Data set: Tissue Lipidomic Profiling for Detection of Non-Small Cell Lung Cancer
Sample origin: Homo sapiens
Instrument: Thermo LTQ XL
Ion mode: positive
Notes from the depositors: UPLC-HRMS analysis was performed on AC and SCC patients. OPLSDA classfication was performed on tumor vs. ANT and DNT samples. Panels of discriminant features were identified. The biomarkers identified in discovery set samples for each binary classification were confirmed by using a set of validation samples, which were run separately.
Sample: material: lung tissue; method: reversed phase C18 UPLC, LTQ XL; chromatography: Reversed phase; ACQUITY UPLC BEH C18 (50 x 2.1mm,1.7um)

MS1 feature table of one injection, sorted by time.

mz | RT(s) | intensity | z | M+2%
832.774 | 1007 | 2.6e5 | 1 | -
103.203 | 1007 | 2.5e5 | - | -
103.315 | 1007 | 1.7e5 | - | -
846.704 | 1007 | 1.6e5 | - | -
720.661 | 1007 | 1.5e5 | - | -
117.150 | 1007 | 1.5e5 | - | -
100.863 | 1007 | 1.1e5 | - | -
1060.940 | 1009 | 6.9e5 | 1 | -
746.680 | 1009 | 3.2e5 | - | -
724.526 | 1009 | 1.8e5 | - | -
950.764 | 1009 | 1.7e5 | - | -
255.232 | 1009 | 1.2e5 | - | -
190.050 | 1009 | 1.2e5 | - | -
954.846 | 1011 | 2.1e6 | 1 | -
980.861 | 1011 | 6.4e5 | 1 | -
116.139 | 1011 | 4.2e5 | - | -
102.100 | 1011 | 3.8e5 | - | -
911.822 | 1011 | 1.7e5 | - | -
959.801 | 1011 | 1.4e5 | - | -
844.685 | 1011 | 1.2e5 | - | -
834.790 | 1012 | 5.5e5 | 1 | -
885.728 | 1012 | 3.3e5 | 1 | -
808.774 | 1012 | 3.0e5 | 1 | -
859.712 | 1012 | 2.9e5 | 1 | -
843.739 | 1014 | 6.3e5 | 1 | -
895.771 | 1014 | 5.4e5 | - | -
860.805 | 1014 | 3.5e5 | 1 | -
949.756 | 1014 | 1.8e5 | - | -
1006.876 | 1014 | 1.6e5 | 1 | -
102.109 | 1014 | 1.3e5 | - | -
916.831 | 1016 | 1.5e6 | 1 | -
869.755 | 1016 | 8.1e5 | 1 | 24
911.744 | 1016 | 2.5e5 | 1 | -
921.786 | 1016 | 1.2e5 | - | -
138.017 | 1016 | 1.0e5 | - | -
854.806 | 1017 | 7.6e5 | 1 | -
857.749 | 1017 | 4.4e5 | - | -
822.788 | 1017 | 1.7e5 | 1 | -
563.539 | 1017 | 1.6e5 | - | -
912.835 | 1017 | 1.6e5 | - | -
956.859 | 1019 | 8.6e5 | 1 | -
100.648 | 1019 | 4.8e5 | - | -
1000.924 | 1019 | 2.8e5 | 1 | -
886.820 | 1019 | 2.3e5 | 1 | -
1014.940 | 1019 | 2.1e5 | 1 | -
100.646 | 1019 | 2.0e5 | - | -
752.558 | 1019 | 1.3e5 | - | -
909.786 | 1021 | 2.0e6 | 1 | 21
974.908 | 1021 | 1.2e6 | 1 | 29
988.924 | 1021 | 1.0e6 | 1 | 25
925.760 | 1021 | 8.3e5 | 1 | 28
100.536 | 1021 | 7.3e5 | - | -
949.895 | 1021 | 6.9e5 | 1 | -
899.741 | 1021 | 5.5e5 | 1 | 23
963.913 | 1021 | 5.5e5 | 1 | -
935.803 | 1021 | 5.1e5 | 1 | -
100.535 | 1021 | 2.8e5 | - | -
937.893 | 1021 | 2.1e5 | - | -
605.549 | 1021 | 2.0e5 | - | -
883.769 | 1022 | 1.7e6 | 1 | 15
102.116 | 1022 | 5.8e5 | - | -
951.775 | 1022 | 2.2e5 | - | -
983.879 | 1022 | 2.0e5 | - | -
868.820 | 1022 | 1.9e5 | - | -
102.156 | 1024 | 3.4e5 | - | -
961.818 | 1024 | 1.6e5 | - | -
701.492 | 1024 | 1.6e5 | - | -
116.139 | 1027 | 4.5e5 | - | -
836.805 | 1027 | 2.0e5 | 1 | -
146.980 | 1027 | 1.1e5 | - | -
862.821 | 1029 | 3.0e5 | 1 | -
888.837 | 1029 | 1.2e5 | - | -
977.926 | 1031 | 1.6e5 | 1 | -
923.801 | 1031 | 1.5e5 | - | -
482.405 | 1031 | 1.1e5 | - | -
102.132 | 1032 | 2.9e6 | - | -
116.147 | 1032 | 5.4e5 | - | -
913.759 | 1032 | 1.1e5 | - | -
985.896 | 1034 | 1.7e5 | - | -
1002.939 | 1034 | 1.6e5 | 1 | -
532.225 | 1034 | 1.0e5 | - | -
937.819 | 1036 | 3.5e5 | 1 | -
953.792 | 1036 | 1.1e5 | - | -
539.542 | 1036 | 1.1e5 | - | -
271.227 | 1036 | 1.0e5 | - | -
991.942 | 1037 | 1.0e5 | - | -
102.124 | 1039 | 2.9e6 | - | -
102.139 | 1041 | 3.9e5 | - | -
819.724 | 1042 | 1.1e5 | - | -
961.896 | 1047 | 2.6e5 | - | -
101.097 | 1047 | 1.1e5 | - | -
102.100 | 1049 | 3.8e5 | - | -
939.831 | 1051 | 1.6e5 | - | -
438.379 | 1051 | 1.1e5 | - | -
186.981 | 1052 | 1.2e5 | - | -
512.415 | 1054 | 1.1e5 | - | -
380.279 | 1056 | 1.6e5 | - | -
640.661 | 1056 | 1.2e5 | - | -
102.095 | 1056 | 1.0e5 | - | -
102.156 | 1062 | 3.9e5 | - | -
937.896 | 1062 | 2.0e5 | - | -
247.166 | 1062 | 1.2e5 | - | -
116.139 | 1069 | 5.3e5 | - | -
976.923 | 1069 | 1.5e5 | - | -
136.022 | 1072 | 1.9e6 | - | -
